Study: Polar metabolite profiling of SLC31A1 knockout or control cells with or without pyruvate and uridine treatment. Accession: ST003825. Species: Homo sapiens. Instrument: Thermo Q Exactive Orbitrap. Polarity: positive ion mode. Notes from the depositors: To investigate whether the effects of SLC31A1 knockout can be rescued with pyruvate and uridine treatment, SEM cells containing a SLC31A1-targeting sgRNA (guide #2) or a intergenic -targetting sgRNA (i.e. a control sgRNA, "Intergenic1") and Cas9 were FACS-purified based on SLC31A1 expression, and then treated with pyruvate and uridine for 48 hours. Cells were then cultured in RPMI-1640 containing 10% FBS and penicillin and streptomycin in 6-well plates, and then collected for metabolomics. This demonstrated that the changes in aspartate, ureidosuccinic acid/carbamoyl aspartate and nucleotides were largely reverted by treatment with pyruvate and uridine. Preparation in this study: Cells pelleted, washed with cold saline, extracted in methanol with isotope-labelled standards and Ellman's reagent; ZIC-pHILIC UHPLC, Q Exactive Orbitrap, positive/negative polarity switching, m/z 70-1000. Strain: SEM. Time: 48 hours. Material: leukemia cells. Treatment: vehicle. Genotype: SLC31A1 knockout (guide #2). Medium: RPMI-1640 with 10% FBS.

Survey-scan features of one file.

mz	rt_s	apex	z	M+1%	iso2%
315.070	639	5.5e4	-	-	-
241.033	639	5.2e4	-	-	-
351.009	639	5.1e4	-	-	-
446.021	639	4.5e4	-	-	-
358.075	639	4.5e4	-	-	-
449.103	639	4.4e4	-	-	-
125.023	639	3.9e4	-	-	-
438.122	639	3.8e4	-	-	-
240.050	639	3.5e4	-	-	-
113.023	639	3.2e4	-	-	-
158.045	639	3.0e4	-	-	-
273.037	640	3.2e5	-	-	-
258.061	640	1.6e5	-	-	-
447.017	640	1.5e5	-	-	-
246.985	640	1.3e5	-	-	-
396.092	640	9.8e4	-	-	-
200.040	640	7.9e4	-	-	-
241.067	640	7.6e4	-	-	-
173.044	640	7.0e4	-	-	-
137.023	640	5.9e4	-	-	-
346.123	640	5.6e4	-	-	-
313.029	640	5.2e4	-	-	-
355.065	640	5.1e4	-	-	-
480.133	640	5.0e4	-	-	-
146.045	640	5.0e4	-	-	-
313.051	640	4.9e4	-	-	-
216.050	640	4.0e4	-	-	-
172.116	640	3.3e4	-	-	-
128.034	642	1.2e5	-	-	-
313.066	642	8.1e4	-	-	-
291.047	642	4.4e4	-	-	-
264.107	642	3.3e4	-	-	-
141.018	644	3.1e5	-	-	-
295.065	644	3.1e5	-	-	-
155.034	644	1.1e5	-	-	-
349.086	644	9.1e4	-	-	-
331.076	644	8.3e4	-	-	-
345.080	644	7.9e4	-	-	-
387.063	644	7.5e4	-	-	-
398.071	644	6.8e4	-	-	-
358.133	644	6.2e4	-	-	-
351.031	644	5.3e4	-	-	-
589.043	645	1.4e5	-	-	-
387.033	645	9.7e4	-	-	-
746.095	645	6.5e4	-	-	-
464.101	645	6.4e4	-	-	-
426.067	645	6.4e4	-	-	-
567.059	645	6.1e4	-	-	-
458.130	645	4.4e4	-	-	-
253.032	645	3.3e4	-	-	-
381.081	647	2.8e5	-	-	-
180.050	647	6.9e4	-	-	-
468.114	647	4.1e4	-	-	-
391.043	648	1.4e5	-	-	-
214.091	648	7.8e4	-	-	-
597.999	648	7.3e4	-	-	-
286.076	648	4.8e4	-	-	-
508.002	650	2.1e5	-	-	-
809.006	650	8.6e4	-	-	-
634.996	650	7.8e4	-	-	-
570.996	650	7.0e4	-	-	-
292.066	650	7.0e4	-	-	-
404.059	650	5.7e4	-	-	-
448.972	650	5.3e4	-	-	-
291.070	650	2.7e4	-	-	-
97.028	651	1.9e5	-	-	-
468.004	651	1.8e5	-	-	-
463.107	651	1.2e5	-	-	-
452.102	651	9.9e4	-	-	-
97.027	651	8.8e4	-	-	-
176.038	651	7.3e4	-	-	-
399.103	651	7.3e4	-	-	-
442.964	651	5.0e4	-	-	-
826.034	651	4.3e4	-	-	-
363.067	651	3.9e4	-	-	-
444.378	651	3.2e4	-	-	-
463.071	653	2.7e5	1	20	-
480.097	653	1.0e5	-	-	-
485.053	653	9.0e4	-	-	-
529.971	653	7.1e4	-	-	-
405.063	653	3.6e4	-	-	-
280.066	654	1.7e5	-	-	-
768.060	654	5.5e4	-	-	-
317.060	654	4.1e4	-	-	-
152.057	656	3.9e5	-	-	-
159.040	656	3.8e5	-	-	-
386.046	656	1.4e5	-	-	-
88.039	656	1.1e5	-	-	-
353.093	656	7.6e4	-	-	-
359.069	656	6.0e4	-	-	-
116.034	656	5.3e4	-	-	-
338.003	656	4.9e4	-	-	-
291.032	656	4.7e4	-	-	-
175.181	656	3.8e4	-	-	-
116.107	656	3.4e4	-	-	-
215.007	656	3.2e4	-	-	-
142.123	656	3.0e4	-	-	-
303.047	657	2.7e5	-	-	-
231.097	657	1.8e5	-	-	-
247.056	657	1.1e5	-	-	-
337.019	657	4.2e4	-	-	-
129.066	657	3.8e4	-	-	-
407.128	657	3.7e4	-	-	-
143.082	657	3.5e4	-	-	-
462.992	657	3.5e4	-	-	-
241.155	657	3.4e4	-	-	-
372.091	657	3.4e4	-	-	-
163.071	657	3.3e4	-	-	-
150.055	657	3.1e4	-	-	-
319.112	659	7.5e4	-	-	-
321.057	659	6.0e4	-	-	-
343.039	659	5.0e4	-	-	-
464.137	659	3.9e4	-	-	-
174.076	659	3.9e4	-	-	-
114.055	659	3.3e4	-	-	-
475.068	660	2.3e5	1	19	-
375.113	660	1.3e5	-	-	-
370.096	660	1.2e5	-	-	-
375.052	660	8.1e4	-	-	-
491.043	660	5.4e4	-	-	-
136.022	660	3.2e4	-	-	-
95.060	660	2.9e4	-	-	-
524.124	662	2.1e5	1	24	-
333.043	662	1.5e5	-	-	-
252.993	662	1.4e5	-	-	-
435.075	662	1.1e5	-	-	-
381.102	662	8.5e4	-	-	-
498.144	662	7.5e4	-	-	-
503.102	662	6.0e4	-	-	-
394.095	662	5.3e4	-	-	-
229.045	662	5.3e4	-	-	-
149.064	662	3.5e4	-	-	-
479.083	662	2.9e4	-	-	-
379.086	663	7.8e4	-	-	-
330.081	663	7.5e4	-	-	-
417.064	663	6.1e4	-	-	-
463.088	663	4.7e4	-	-	-
538.141	663	4.2e4	-	-	-
115.050	663	3.3e4	-	-	-
327.079	665	3.7e5	-	-	-
243.050	665	2.7e5	-	-	-
381.042	665	2.3e5	-	-	-
325.075	665	2.0e5	-	-	-
388.144	665	1.9e5	-	-	-
350.154	665	1.9e5	-	-	-
343.052	665	6.9e4	-	-	-
425.082	665	6.3e4	-	-	-
462.145	665	5.9e4	-	-	-
287.087	665	5.2e4	-	-	-
744.079	665	5.0e4	-	-	-
253.034	665	4.1e4	-	-	-
386.092	665	3.9e4	-	-	-
223.024	665	3.9e4	-	-	-
209.044	665	3.3e4	-	-	-
387.051	665	3.3e4	-	-	-
367.071	665	3.2e4	-	-	-
382.133	665	2.6e4	-	-	-
299.037	666	6.9e4	-	-	-
451.119	666	6.3e4	-	-	-
363.150	666	3.6e4	-	-	-
151.039	666	2.8e4	-	-	-
268.967	666	2.8e4	-	-	-
470.079	668	3.4e5	1	17	-
265.055	668	8.1e4	-	-	-
412.106	668	7.8e4	-	-	-
112.050	668	7.1e4	-	-	-
355.097	668	3.9e4	-	-	-
404.080	668	3.8e4	-	-	-
158.045	668	3.7e4	-	-	-
232.043	668	3.0e4	-	-	-
426.103	669	3.0e4	-	-	-
176.092	669	2.9e4	-	-	-
181.008	671	1.3e5	-	-	-
150.027	671	2.7e4	-	-	-
354.083	673	3.3e5	1	14	-
426.006	673	2.0e5	-	-	-
288.071	673	1.0e5	-	-	-
330.028	673	8.9e4	-	-	-
359.038	673	8.7e4	-	-	-
460.129	673	6.9e4	-	-	-
618.319	673	6.9e4	-	-	-
346.087	673	6.3e4	-	-	-
467.020	673	5.9e4	-	-	-
542.116	673	5.4e4	-	-	-
97.028	673	5.2e4	-	-	-
392.062	673	3.9e4	-	-	-
448.119	673	3.6e4	-	-	-
457.058	673	3.6e4	-	-	-
410.091	673	3.5e4	-	-	-
136.039	673	3.2e4	-	-	-
184.108	674	9.4e4	-	-	-
353.086	674	8.9e4	-	-	-
540.157	674	3.1e4	-	-	-
290.269	674	2.9e4	-	-	-
427.098	676	1.1e5	1	30	-
706.507	676	6.4e4	-	-	-
988.309	676	6.0e4	-	-	-
560.123	676	5.4e4	-	-	-
617.693	676	4.8e4	-	-	-
450.065	676	3.8e4	-	-	-
